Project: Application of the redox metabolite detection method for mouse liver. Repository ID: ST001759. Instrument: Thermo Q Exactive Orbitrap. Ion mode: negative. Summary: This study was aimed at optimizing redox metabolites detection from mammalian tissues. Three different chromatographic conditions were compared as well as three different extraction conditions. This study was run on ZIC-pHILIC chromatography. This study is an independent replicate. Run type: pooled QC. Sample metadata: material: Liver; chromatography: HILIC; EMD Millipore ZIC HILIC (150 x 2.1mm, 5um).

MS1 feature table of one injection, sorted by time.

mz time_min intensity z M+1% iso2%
596.668 20.65 2.0e4 - - -
436.789 20.65 1.9e4 - - -
141.056 20.65 1.9e4 - - -
278.852 20.67 6.2e4 - - -
360.798 20.67 6.0e4 - - -
162.948 20.67 4.7e4 - - -
538.702 20.67 2.6e4 - - -
141.019 20.67 2.3e4 - - -
151.077 20.67 2.0e4 - - -
83.050 20.67 1.8e4 - - -
400.790 20.70 4.2e4 - - -
96.978 20.75 4.5e4 - - -
221.182 20.75 2.7e4 - - -
153.092 20.75 2.2e4 - - -
195.051 20.75 1.8e4 - - -
298.877 20.77 3.6e4 - - -
266.893 20.77 1.9e4 - - -
392.775 20.79 2.1e4 - - -
93.019 20.80 3.7e4 - - -
172.926 20.80 3.3e4 - - -
162.958 20.80 3.2e4 - - -
376.811 20.80 1.9e4 - - -
168.013 20.82 2.0e4 - - -
498.738 20.85 2.2e4 - - -
338.870 20.85 1.8e4 - - -
221.182 20.87 1.8e4 - - -
304.861 20.95 1.8e4 - - -
